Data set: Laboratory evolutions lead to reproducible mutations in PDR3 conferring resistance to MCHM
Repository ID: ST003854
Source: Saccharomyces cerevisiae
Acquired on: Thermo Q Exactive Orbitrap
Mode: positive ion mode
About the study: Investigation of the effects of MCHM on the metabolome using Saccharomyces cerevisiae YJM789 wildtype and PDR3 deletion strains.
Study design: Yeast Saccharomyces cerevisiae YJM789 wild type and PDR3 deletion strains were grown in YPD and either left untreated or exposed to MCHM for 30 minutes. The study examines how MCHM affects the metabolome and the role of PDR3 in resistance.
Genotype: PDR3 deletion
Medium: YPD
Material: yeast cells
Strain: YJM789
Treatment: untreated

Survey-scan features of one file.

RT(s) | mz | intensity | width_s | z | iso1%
209 | 285.168 | 1.6e5 | 6 | - | -
209 | 139.515 | 1.4e5 | 6 | - | -
209 | 181.048 | 8.2e4 | 6 | - | -
210 | 341.151 | 4.5e5 | 3 | - | -
210 | 604.811 | 4.4e5 | 6 | - | -
210 | 137.987 | 1.2e5 | 10 | - | -
210 | 83.053 | 1.1e5 | 4 | - | -
211 | 255.461 | 6.6e5 | 5 | 3 | 51
211 | 604.561 | 4.0e5 | 6 | 2 | 80
211 | 145.035 | 3.2e5 | 43 | - | -
211 | 447.889 | 2.7e5 | 5 | - | -
211 | 336.419 | 2.3e5 | 3 | - | -
211 | 605.312 | 1.3e5 | 8 | - | -
211 | 247.943 | 1.3e5 | 29 | - | -
211 | 111.969 | 1.1e5 | 27 | - | -
211 | 83.083 | 9.3e4 | 11 | - | -
212 | 608.559 | 6.0e5 | 6 | 2 | 71
212 | 304.175 | 3.3e5 | 6 | - | -
212 | 336.169 | 3.1e5 | 4 | - | -
212 | 243.159 | 1.1e5 | 37 | - | -
212 | 197.012 | 1.1e5 | 12 | - | -
212 | 97.065 | 9.2e4 | 17 | - | -
212 | 608.810 | 6.8e5 | 8 | - | -
212 | 489.731 | 6.3e5 | 4 | 2 | 59
212 | 652.639 | 3.5e5 | 11 | - | -
212 | 314.416 | 2.1e5 | 5 | - | -
212 | 609.311 | 1.8e5 | 9 | - | -
212 | 173.030 | 1.7e5 | 38 | - | -
212 | 91.007 | 8.8e4 | 5 | - | -
213 | 115.076 | 5.7e5 | 141 | - | -
213 | 127.039 | 2.5e5 | 43 | - | -
213 | 418.887 | 2.5e5 | 7 | 3 | 91
213 | 649.301 | 1.7e5 | 5 | - | -
213 | 462.555 | 1.5e5 | 3 | - | -
213 | 155.082 | 1.4e5 | 28 | - | -
213 | 144.102 | 1.2e5 | 5 | - | -
213 | 100.076 | 1.1e5 | 44 | - | -
213 | 265.112 | 9.7e4 | 6 | - | -
213 | 159.962 | 8.3e4 | 5 | - | -
214 | 130.008 | 5.1e5 | 45 | - | -
214 | 612.809 | 2.8e5 | 6 | 2 | 53
214 | 612.557 | 2.7e5 | 6 | 2 | 92
214 | 259.154 | 1.4e5 | 26 | - | -
215 | 317.495 | 3.9e5 | 6 | 3 | 47
215 | 238.373 | 3.9e5 | 7 | - | -
215 | 549.003 | 3.8e5 | 6 | - | -
215 | 284.472 | 2.3e5 | 6 | - | -
215 | 351.167 | 2.2e5 | 4 | - | -
215 | 160.181 | 2.1e5 | 10 | - | -
215 | 467.887 | 1.8e5 | 3 | - | -
215 | 649.050 | 1.7e5 | 3 | 2 | 78
215 | 304.892 | 1.3e5 | 34 | - | -
215 | 505.863 | 9.4e4 | 18 | - | -
216 | 83.058 | 6.6e5 | 18 | - | -
216 | 548.752 | 3.4e5 | 8 | 2 | 74
216 | 238.624 | 2.4e5 | 6 | - | -
216 | 653.551 | 1.7e5 | 3 | - | -
216 | 75.056 | 8.5e4 | 10 | - | -
216 | 73.587 | 7.6e5 | 7 | - | -
216 | 489.981 | 4.2e5 | 10 | - | -
216 | 61.049 | 1.5e5 | 9 | - | -
216 | 225.030 | 9.5e4 | 7 | - | -
216 | 160.061 | 7.5e4 | 4 | - | -
217 | 146.165 | 1.4e6 | 7 | 1 | 7
217 | 90.508 | 5.9e5 | 6 | - | -
217 | 94.546 | 5.0e5 | 12 | - | -
217 | 652.973 | 3.0e5 | 10 | 3 | 89
217 | 129.139 | 2.8e5 | 7 | - | -
217 | 237.981 | 1.3e5 | 31 | - | -
217 | 490.482 | 1.2e5 | 12 | - | -
217 | 307.083 | 9.3e4 | 11 | - | -
218 | 132.035 | 3.0e5 | 6 | - | -
218 | 289.165 | 1.4e5 | 34 | - | -
218 | 199.133 | 1.1e5 | 41 | - | -
219 | 369.926 | 9.2e5 | 9 | 2 | 40
219 | 370.177 | 6.6e5 | 6 | - | -
219 | 213.149 | 5.2e5 | 74 | - | -
219 | 492.900 | 4.8e5 | 6 | 3 | 58
219 | 94.100 | 2.4e5 | 8 | - | -
219 | 112.520 | 2.3e5 | 8 | - | -
219 | 123.551 | 1.7e5 | 22 | - | -
219 | 248.148 | 1.3e5 | 34 | - | -
219 | 97.969 | 9.6e4 | 20 | - | -
219 | 301.951 | 9.5e4 | 8 | - | -
220 | 264.944 | 3.6e5 | 30 | - | -
220 | 414.215 | 2.2e5 | 7 | - | -
220 | 380.528 | 1.2e5 | 3 | - | -
220 | 197.021 | 9.8e4 | 17 | - | -
220 | 251.186 | 9.0e4 | 9 | - | -
220 | 116.002 | 7.0e4 | 6 | - | -
220 | 276.181 | 2.9e5 | 36 | - | -
220 | 285.149 | 2.1e5 | 4 | - | -
220 | 413.964 | 1.9e5 | 13 | - | -
220 | 238.928 | 1.7e5 | 34 | - | -
220 | 115.522 | 7.5e4 | 6 | - | -
221 | 374.176 | 1.6e6 | 10 | - | -
221 | 498.231 | 1.0e6 | 6 | 3 | 82
221 | 273.949 | 6.5e5 | 29 | - | -
221 | 374.677 | 2.7e5 | 6 | - | -
221 | 461.881 | 1.2e5 | 3 | - | -
221 | 279.007 | 1.1e5 | 26 | - | -
222 | 90.508 | 5.2e5 | 4 | - | -
222 | 285.457 | 4.1e5 | 29 | - | -
222 | 176.972 | 2.0e5 | 59 | - | -
222 | 746.842 | 1.5e5 | 7 | - | -
222 | 193.989 | 1.4e5 | 31 | - | -
222 | 144.043 | 1.3e5 | 26 | - | -
222 | 115.051 | 8.8e4 | 9 | - | -
223 | 236.126 | 4.4e5 | 9 | 3 | 41
223 | 86.061 | 2.3e5 | 36 | - | -
223 | 503.563 | 2.1e5 | 9 | 3 | 78
223 | 460.223 | 1.5e5 | 3 | - | -
223 | 383.412 | 1.5e5 | 6 | - | -
223 | 104.071 | 1.3e5 | 36 | - | -
223 | 146.016 | 9.5e4 | 7 | - | -
223 | 159.962 | 9.2e4 | 13 | - | -
223 | 96.961 | 8.3e4 | 13 | - | -
224 | 377.924 | 5.7e5 | 6 | 2 | 32
224 | 61.048 | 1.5e5 | 14 | - | -
224 | 124.016 | 9.0e4 | 9 | - | -
224 | 158.154 | 7.1e4 | 8 | - | -
224 | 378.175 | 4.6e5 | 7 | - | -
224 | 262.173 | 2.4e5 | 68 | - | -
224 | 251.950 | 1.6e5 | 32 | - | -
224 | 205.962 | 1.3e5 | 34 | - | -
224 | 121.072 | 1.3e5 | 34 | - | -
224 | 178.562 | 8.7e4 | 6 | - | -
224 | 275.258 | 8.4e4 | 5 | - | -
225 | 246.398 | 3.2e5 | 9 | - | -
225 | 139.982 | 3.1e5 | 34 | - | -
225 | 211.128 | 2.8e5 | 7 | - | -
225 | 246.649 | 2.1e5 | 8 | - | -
225 | 279.954 | 1.5e5 | 32 | - | -
225 | 305.994 | 9.0e4 | 13 | - | -
225 | 375.238 | 8.8e4 | 6 | - | -
225 | 274.274 | 8.0e4 | 7 | - | -
226 | 248.186 | 1.2e5 | 32 | - | -
226 | 247.965 | 9.6e4 | 7 | - | -
226 | 555.607 | 9.5e4 | 3 | - | -
227 | 130.967 | 3.6e5 | 39 | - | -
227 | 306.192 | 2.8e5 | 43 | - | -
227 | 278.196 | 2.3e5 | 45 | - | -
227 | 169.991 | 8.2e4 | 6 | - | -
227 | 69.046 | 7.7e4 | 52 | - | -
228 | 171.035 | 6.7e5 | 48 | - | -
228 | 328.195 | 3.2e5 | 6 | 3 | 53
228 | 140.951 | 3.0e5 | 11 | - | -
228 | 83.071 | 1.9e5 | 15 | - | -
228 | 112.520 | 1.9e5 | 7 | - | -
228 | 168.999 | 1.8e5 | 14 | - | -
228 | 161.003 | 1.2e5 | 16 | - | -
228 | 168.484 | 1.1e5 | 20 | - | -
228 | 219.989 | 9.7e4 | 10 | - | -
228 | 126.030 | 9.7e4 | 6 | - | -
228 | 125.046 | 9.7e4 | 8 | - | -
228 | 143.040 | 2.1e6 | 30 | - | -
228 | 167.999 | 1.7e6 | 12 | - | -
228 | 116.525 | 1.3e6 | 9 | - | -
228 | 125.530 | 1.2e6 | 12 | - | -
228 | 199.030 | 1.1e6 | 62 | - | -
228 | 165.983 | 6.8e5 | 18 | - | -
228 | 162.046 | 3.7e5 | 33 | - | -
228 | 126.972 | 3.1e5 | 8 | - | -
228 | 193.007 | 1.6e5 | 12 | - | -
228 | 117.025 | 1.4e5 | 22 | - | -
228 | 166.955 | 1.2e5 | 12 | - | -
228 | 166.004 | 9.5e4 | 4 | - | -
228 | 117.935 | 9.3e4 | 10 | - | -
228 | 170.981 | 9.1e4 | 12 | - | -
228 | 115.558 | 8.9e4 | 6 | - | -
228 | 181.989 | 8.7e4 | 8 | - | -
228 | 217.003 | 8.2e4 | 16 | - | -
228 | 393.917 | 7.9e4 | 15 | - | -
229 | 162.998 | 1.0e6 | 35 | - | -
229 | 137.038 | 5.2e5 | 12 | - | -
229 | 90.508 | 4.7e5 | 8 | - | -
229 | 181.978 | 3.9e5 | 12 | - | -
229 | 111.024 | 1.6e5 | 10 | - | -
229 | 323.522 | 1.3e5 | 6 | - | -
229 | 242.894 | 1.2e5 | 7 | - | -
229 | 117.027 | 1.0e5 | 9 | - | -
229 | 193.492 | 9.9e4 | 6 | - | -
229 | 126.032 | 9.6e4 | 3 | - | -
229 | 225.988 | 9.0e4 | 8 | - | -
229 | 166.983 | 8.7e4 | 6 | - | -
230 | 218.994 | 5.5e5 | 34 | - | -
230 | 192.004 | 2.4e5 | 27 | - | -
230 | 204.025 | 1.4e5 | 33 | - | -
230 | 285.660 | 1.3e5 | 10 | - | -
230 | 177.967 | 1.3e5 | 31 | - | -
230 | 217.999 | 1.1e5 | 25 | - | -
231 | 197.993 | 5.1e5 | 58 | - | -
231 | 210.933 | 3.9e5 | 34 | - | -
231 | 246.989 | 1.9e5 | 29 | - | -
231 | 281.136 | 1.5e5 | 34 | - | -
231 | 230.131 | 1.5e5 | 3 | - | -
231 | 120.025 | 1.4e5 | 11 | - | -
231 | 167.982 | 1.3e5 | 34 | - | -
231 | 172.989 | 1.2e5 | 15 | - | -
231 | 205.017 | 1.1e5 | 22 | - | -
